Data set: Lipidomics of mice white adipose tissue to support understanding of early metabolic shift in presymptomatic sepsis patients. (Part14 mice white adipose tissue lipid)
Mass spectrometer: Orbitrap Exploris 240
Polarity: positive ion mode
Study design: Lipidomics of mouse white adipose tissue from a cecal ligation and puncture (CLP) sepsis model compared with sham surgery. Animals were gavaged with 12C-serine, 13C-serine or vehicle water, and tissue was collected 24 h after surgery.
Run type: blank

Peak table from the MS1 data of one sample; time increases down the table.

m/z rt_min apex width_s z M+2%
1062.215 8.57 1.4e5 15 1 102
982.185 8.66 1.2e6 7 1 82
880.261 8.66 3.3e5 9 1 59
975.083 8.68 2.5e5 9 1 91
1010.216 8.69 1.0e6 9 1 80
703.235 8.69 8.3e5 13 1 -
852.231 8.69 6.5e5 9 - -
996.201 8.69 5.7e5 9 1 85
1076.286 8.69 4.5e5 9 1 39
854.229 8.69 4.1e5 11 1 -
914.216 8.69 1.7e5 10 1 -
961.102 8.69 1.3e5 7 1 -
910.218 8.70 6.4e5 11 1 74
1074.288 8.70 4.0e5 9 1 -
938.247 8.70 1.6e5 11 1 90
728.266 8.71 3.6e5 14 1 45
875.182 8.72 4.1e5 9 1 -
711.567 8.75 4.1e5 10 1 11
760.200 8.82 4.6e5 10 1 55
1149.306 8.83 2.5e5 10 1 68
1148.306 8.84 2.2e5 9 - -
1132.201 8.92 8.0e5 9 1 106
1149.215 8.92 2.0e5 11 - -
1160.233 8.94 1.3e6 12 1 109
1146.216 8.94 3.1e5 9 1 102
1137.196 8.95 1.5e5 9 1 -
1150.215 8.95 1.5e5 7 1 -
1127.099 8.96 1.4e5 9 1 46
909.227 9.03 3.4e5 9 - -
955.155 9.03 1.4e5 12 - -
714.250 9.04 1.1e6 8 - -
968.296 9.04 3.8e5 9 1 76
931.199 9.04 3.6e5 9 1 85
947.178 9.04 3.0e5 9 1 81
801.162 9.04 2.7e5 9 - -
908.238 9.04 1.9e5 10 - -
928.249 9.05 1.7e6 9 1 27
891.212 9.05 1.6e6 9 1 72
715.251 9.05 8.2e5 8 1 29
954.281 9.05 8.1e5 9 1 83
982.313 9.05 6.9e5 9 1 79
802.162 9.05 2.3e5 9 1 38
1074.298 9.05 2.1e5 9 - -
1076.294 9.05 2.0e5 10 1 54
1088.250 9.05 1.6e5 12 - -
1044.204 9.06 1.9e6 14 1 96
1072.234 9.06 3.3e5 13 1 83
954.154 9.06 1.6e5 12 - -
910.221 9.07 5.0e5 10 1 65
718.247 9.07 1.4e5 8 - -
1075.297 9.08 1.8e5 10 - -
1086.251 9.08 1.4e5 13 1 -
1100.266 9.10 5.3e5 15 1 -
760.199 9.11 1.4e5 11 - -
1102.265 9.13 5.2e5 14 1 39
1050.203 9.13 1.4e5 14 - -
546.488 9.19 1.2e6 9 1 8
490.426 9.19 1.1e6 8 1 8
518.457 9.19 6.0e5 9 1 8
473.399 9.19 5.9e5 8 1 8
532.473 9.19 4.4e5 9 1 9
511.355 9.21 1.3e5 8 1 -
594.244 9.24 1.1e6 9 1 31
950.249 9.24 1.9e5 8 1 72
922.219 9.28 1.4e5 8 - -
1222.849 9.30 2.0e5 9 1 -
821.206 9.30 1.7e5 11 1 -
1215.747 9.31 8.1e5 9 1 42
1199.772 9.31 1.4e5 9 - -
1194.818 9.32 1.4e6 9 1 34
820.206 9.32 1.9e5 10 - -
654.211 9.33 2.7e5 10 1 -
760.239 9.37 5.2e5 13 1 -
890.282 9.39 3.5e5 7 1 -
834.220 9.42 1.7e6 9 1 71
762.236 9.42 3.1e5 13 1 -
1110.168 9.43 1.6e5 7 - -
705.213 9.43 1.4e5 40 1 -
1161.234 9.45 7.2e5 10 1 70
716.437 9.45 2.0e5 13 - -
540.447 9.45 1.6e5 131 - -
598.222 9.45 1.5e5 5 - -
723.538 9.45 1.3e5 4 - -
853.250 9.46 3.1e5 24 - -
1104.171 9.47 1.6e6 10 - -
984.239 9.47 3.0e5 12 - -
908.242 9.47 2.0e5 9 - -
909.233 9.47 1.9e5 4 - -
519.139 9.47 1.6e5 11 - -
759.225 9.47 1.6e5 6 - -
1105.171 9.48 1.8e6 10 1 61
860.328 9.48 1.2e6 9 - -
1160.233 9.48 6.2e5 9 - -
859.305 9.48 4.4e5 10 - -
985.238 9.48 3.5e5 14 1 -
512.416 9.48 3.1e5 45 - -
1134.200 9.48 2.7e5 9 1 -
596.222 9.48 2.5e5 64 1 -
1132.200 9.48 2.4e5 10 - -
820.199 9.49 4.5e5 8 - -
359.029 9.49 4.4e5 7 - -
1074.288 9.49 2.8e5 10 1 77
674.290 9.49 2.5e5 9 - -
556.442 9.49 2.2e5 10 - -
584.473 9.49 1.9e5 5 - -
227.452 9.49 1.9e5 9 - -
503.108 9.49 1.8e5 10 - -
268.978 9.49 1.8e5 8 - -
356.070 9.49 1.8e5 7 - -
281.052 9.49 1.6e5 12 - -
672.411 9.49 1.3e5 16 - -
875.343 9.50 1.9e6 9 - -
968.296 9.50 4.5e5 12 1 97
745.193 9.50 2.0e5 7 - -
864.319 9.50 1.9e5 9 - -
556.174 9.50 1.7e5 15 - -
954.282 9.51 1.5e6 7 1 64
741.195 9.51 1.2e6 8 1 76
891.212 9.51 1.0e6 10 1 97
864.266 9.51 7.6e5 9 - -
819.178 9.51 7.6e5 8 1 52
865.267 9.51 7.5e5 8 1 51
299.062 9.51 6.8e5 10 1 -
932.203 9.51 6.3e5 10 1 47
845.291 9.51 5.0e5 9 - -
949.178 9.51 4.2e5 12 - -
429.089 9.51 3.0e5 6 - -
572.437 9.51 2.2e5 11 - -
285.010 9.51 1.9e5 7 - -
521.327 9.51 1.6e5 11 - -
255.944 9.51 1.4e5 38 - -
982.312 9.53 1.6e6 9 1 74
861.331 9.53 8.6e5 8 1 39
203.086 9.53 7.6e5 6 - -
803.161 9.53 6.5e5 9 - -
839.210 9.53 6.0e5 10 1 -
355.070 9.53 5.2e5 8 - -
690.264 9.53 4.9e5 10 - -
832.294 9.53 3.6e5 7 1 -
242.121 9.53 2.8e5 12 - -
803.256 9.53 2.2e5 8 - -
415.037 9.53 2.1e5 6 - -
805.160 9.53 2.1e5 10 - -
892.542 9.53 2.0e5 10 - -
228.105 9.53 1.9e5 133 - -
854.248 9.53 1.6e5 18 - -
204.823 9.53 1.6e5 8 - -
876.342 9.54 1.8e6 8 1 26
482.405 9.54 3.2e5 37 - -
918.116 9.54 3.0e5 8 - -
804.489 9.54 2.4e5 11 - -
981.333 9.54 2.2e5 7 - -
204.573 9.54 2.0e5 10 - -
204.567 9.54 1.7e5 10 - -
1047.202 9.55 7.5e5 11 1 30
801.162 9.55 7.3e5 10 - -
947.179 9.55 4.5e5 11 1 -
389.397 9.55 3.7e5 136 - -
909.227 9.55 1.9e5 8 - -
327.201 9.55 1.6e5 5 - -
965.231 9.55 1.6e5 6 - -
564.359 9.55 1.5e5 6 - -
418.880 9.55 1.3e5 8 - -
802.163 9.56 6.3e5 10 - -
931.199 9.56 5.3e5 12 - -
910.226 9.56 2.8e5 10 1 -
950.180 9.56 2.3e5 10 - -
361.366 9.57 1.9e5 8 - -
1005.255 9.57 1.7e5 15 - -
225.132 9.57 1.4e5 24 - -
1044.203 9.58 9.1e5 12 1 104
758.222 9.58 2.4e5 11 - -
804.160 9.58 2.3e5 11 - -
1000.268 9.59 1.1e6 9 1 78
938.303 9.59 4.1e5 9 1 -
936.305 9.59 4.0e5 9 - -
1057.332 9.59 2.5e5 6 1 -
476.306 9.59 1.8e5 132 - -
614.484 9.59 1.8e5 12 - -
779.233 9.59 1.8e5 15 - -
484.384 9.59 1.8e5 49 - -
631.193 9.59 1.3e5 7 - -
937.306 9.60 4.0e5 7 - -
1100.267 9.60 3.9e5 11 1 95
1028.173 9.60 3.8e5 19 1 95
894.301 9.60 1.7e5 6 - -
1028.297 9.62 1.5e5 3 - -
1074.230 9.62 1.4e5 7 - -
908.248 9.71 1.6e5 11 - -
1163.232 9.72 4.5e5 10 - -
1133.202 9.72 4.4e5 10 - -
1146.215 9.72 1.9e5 12 1 104
953.304 9.72 1.4e5 11 1 -
776.570 9.73 1.3e5 5 - -
1104.170 9.74 1.8e6 11 - -
1160.232 9.74 6.5e5 9 1 -
907.244 9.74 1.7e5 10 - -
1132.201 9.76 5.4e5 9 - -
1134.199 9.76 5.2e5 8 1 31
1164.229 9.76 2.8e5 9 1 26
720.538 9.76 1.4e5 11 - -
482.493 9.76 1.4e5 9 - -
929.268 9.77 3.1e5 10 - -
952.301 9.77 1.6e5 13 - -
980.333 9.77 1.5e5 17 - -
865.249 9.79 1.9e5 6 1 -
877.255 9.79 1.5e5 3 - -
839.217 9.80 1.6e6 9 1 -
878.161 9.80 9.0e5 12 - -
928.212 9.80 2.7e5 9 - -
942.231 9.80 2.2e5 7 - -
882.158 9.80 1.7e5 8 - -
258.098 9.80 1.5e5 49 - -
930.267 9.80 1.3e5 10 - -
920.203 9.81 4.4e5 10 - -
862.253 9.81 4.3e5 9 1 -
203.086 9.81 4.1e5 10 - -
911.204 9.81 2.0e5 6 - -
1195.219 9.81 1.7e5 10 1 -
1085.236 9.81 1.5e5 9 - -
899.140 9.82 1.6e6 8 1 100
879.160 9.82 8.9e5 12 1 30
558.422 9.82 1.5e5 22 - -
1166.136 9.82 1.4e5 4 - -
1194.220 9.82 1.3e5 10 - -
202.078 9.83 1.7e6 10 1 -
748.545 9.83 1.3e5 12 - -
877.160 9.84 1.0e6 11 - -
921.204 9.84 4.3e5 10 - -
672.241 9.84 1.5e5 21 - -
941.233 9.85 4.7e5 8 - -
616.463 9.85 2.0e5 28 - -
927.214 9.86 6.1e5 10 - -
864.250 9.86 2.6e5 11 - -
799.254 9.86 1.3e5 5 - -
908.199 9.88 3.5e5 9 1 78
684.203 9.88 1.7e5 130 - -
543.340 9.88 1.5e5 8 - -
852.250 9.89 5.9e5 19 - -
1087.251 9.89 2.7e5 8 - -
594.244 9.89 1.5e5 9 - -
815.214 9.90 8.5e5 9 1 58
1101.265 9.90 4.8e5 11 - -
854.249 9.90 1.6e5 12 - -
1089.249 9.90 1.5e5 9 1 -
1067.133 9.90 1.3e5 9 - -
1086.247 9.92 2.1e5 12 - -
1072.233 9.93 6.0e5 9 1 89
1103.266 9.93 3.6e5 11 - -
878.285 9.93 1.9e5 3 1 -
1100.266 9.94 5.4e5 11 - -
1088.249 9.94 1.8e5 14 - -
936.305 10.00 1.9e5 14 1 81
1058.313 10.02 3.6e5 10 1 93
1032.278 10.02 3.2e5 13 1 -
760.238 10.05 7.7e5 13 1 61
1046.291 10.05 1.4e5 12 1 -
1002.247 10.06 6.9e5 11 1 81
1030.281 10.09 5.8e5 13 1 -
1045.294 10.11 2.6e5 12 - -
998.246 10.12 1.6e5 10 1 -
550.218 10.12 1.5e5 9 - -
1011.252 10.14 2.5e5 9 - -
1000.251 10.14 1.8e5 8 1 -
1010.253 10.14 1.8e5 9 - -
1040.299 10.15 1.5e6 10 1 88
1026.284 10.15 1.2e6 10 1 84
1005.167 10.15 1.2e6 9 1 87
967.211 10.15 3.2e5 9 1 80
991.186 10.16 5.5e5 10 1 -
990.190 10.16 5.1e5 9 - -
989.187 10.16 3.4e5 10 - -
1009.161 10.17 3.8e5 10 1 -
1073.235 10.27 1.0e6 10 1 57
1072.234 10.28 9.3e5 10 - -
1088.250 10.28 3.8e5 10 1 38
1087.251 10.28 3.5e5 12 - -
1066.134 10.28 1.4e5 9 - -
728.230 10.29 9.7e5 9 1 47
1086.250 10.34 4.2e5 10 - -
802.284 10.35 1.6e6 8 1 -
805.283 10.35 5.3e5 6 - -
1150.306 10.35 2.0e5 3 1 -
537.535 10.35 1.8e5 8 - -
710.519 10.35 1.8e5 9 - -
765.578 10.35 1.3e5 14 - -
795.182 10.36 2.8e5 5 - -
796.184 10.37 2.4e5 4 - -
682.487 10.37 1.5e5 7 - -
1105.171 10.38 1.3e6 10 1 65
804.284 10.38 8.8e5 8 - -
760.238 10.38 6.5e5 17 - -
762.236 10.38 3.2e5 8 - -
704.212 10.38 3.1e5 97 - -
1133.199 10.38 2.7e5 6 - -
438.379 10.38 2.6e5 6 - -
1160.232 10.39 9.8e5 6 1 -
928.249 10.39 6.6e5 8 - -
848.235 10.39 4.2e5 4 - -
954.282 10.39 3.2e5 4 - -
727.233 10.39 2.8e5 3 - -
1104.171 10.40 1.1e6 10 - -
890.282 10.41 1.4e6 11 - -
891.283 10.41 1.3e6 12 - -
982.313 10.41 8.0e5 6 - -
839.173 10.43 1.3e6 10 1 -
703.213 10.43 5.4e5 6 - -
415.037 10.44 7.1e5 5 - -
744.261 10.45 1.4e6 12 1 -
892.284 10.45 1.1e6 10 1 -
508.581 10.45 8.5e5 4 - -
308.026 10.45 8.4e5 10 - -
203.081 10.47 1.5e6 11 - -
1007.284 10.47 1.4e6 9 - -
1013.305 10.47 1.0e6 9 - -
860.236 10.47 9.4e5 10 - -
841.173 10.47 9.3e5 10 1 -
268.978 10.48 1.8e6 10 - -
360.029 10.48 9.2e5 8 - -
1045.335 10.48 8.4e5 9 - -
628.195 10.48 8.0e5 37 - -
250.075 10.48 7.9e5 10 - -
249.576 10.49 1.0e6 10 - -
429.089 10.50 1.6e6 7 - -
1000.113 10.50 1.2e6 11 - -
1014.304 10.50 1.1e6 12 - -
357.067 10.50 9.5e5 8 - -
225.043 10.50 8.8e5 11 - -
249.826 10.50 8.2e5 10 - -
1102.266 10.50 6.8e5 12 - -
227.448 10.50 6.1e5 5 - -
250.068 10.50 5.4e5 10 - -
341.018 10.50 4.8e5 12 - -
682.487 10.51 1.7e6 9 - -
227.451 10.51 8.6e5 7 - -
249.819 10.51 6.4e5 8 - -
227.022 10.51 4.5e5 6 - -
1025.300 10.52 1.7e6 11 - -
285.010 10.52 1.6e6 8 - -
751.561 10.52 1.3e6 10 - -
356.070 10.52 1.1e6 10 - -
724.534 10.52 1.0e6 7 - -
281.051 10.52 8.5e5 5 - -
924.270 10.52 7.4e5 26 1 -
250.325 10.52 5.3e5 7 - -
372.102 10.52 5.0e5 14 - -
1012.304 10.53 1.5e6 9 - -
249.568 10.53 7.0e5 11 - -
1039.315 10.54 1.7e6 11 - -
983.265 10.54 1.1e6 9 - -
445.120 10.54 1.0e6 9 - -
706.496 10.54 8.1e5 8 - -
361.026 10.54 6.3e5 10 - -
701.409 10.55 1.7e6 10 1 -
818.279 10.55 6.6e5 7 - -
1101.266 10.56 6.2e5 10 - -
238.099 10.56 5.3e5 156 - -
666.463 10.56 4.2e5 5 - -
224.128 10.57 1.1e6 152 - -
463.131 10.58 5.2e5 16 - -
388.254 10.59 3.5e5 5 - -
820.278 10.61 2.6e5 9 - -
929.251 10.61 2.0e5 5 - -
1048.200 10.62 1.1e6 10 1 -
629.196 10.62 4.2e5 109 - -
694.495 10.62 2.0e5 5 - -
1072.233 10.63 2.3e5 5 - -
927.260 10.64 3.0e5 13 - -
499.314 10.64 1.5e5 5 - -
432.280 10.65 2.5e5 58 - -
810.602 10.65 1.3e5 5 - -
951.200 10.66 2.0e5 10 - -
668.619 10.66 1.3e5 5 - -
1015.262 10.68 4.0e5 10 1 -
949.199 10.69 2.5e5 11 1 -
777.233 10.70 2.9e5 23 - -
878.246 10.70 2.7e5 11 - -
671.242 10.70 1.5e5 75 - -
1012.261 10.71 7.4e5 11 1 88
1040.292 10.71 5.7e5 5 1 95
1007.166 10.71 1.5e5 7 - -
1017.264 10.71 1.4e5 7 - -
819.280 10.74 2.5e5 21 - -
911.218 10.87 2.4e5 11 - -
862.252 10.88 6.7e5 10 1 65
855.150 10.89 3.8e5 10 1 82
817.193 10.89 2.9e5 10 - -
876.267 10.89 2.8e5 9 1 -
818.196 10.89 2.6e5 11 1 45
910.217 10.90 2.7e5 9 - -
1107.170 10.90 2.3e5 17 - -
912.216 10.90 1.9e5 11 1 -
1106.170 10.94 3.3e5 15 - -
1104.171 10.96 3.0e5 16 - -
1108.168 10.96 1.4e5 15 - -
878.245 11.01 8.5e5 11 1 72
670.188 11.10 1.2e6 9 1 48
774.253 11.11 1.4e6 10 1 54
1179.190 11.11 1.4e5 11 - -
673.186 11.12 2.6e5 10 1 -
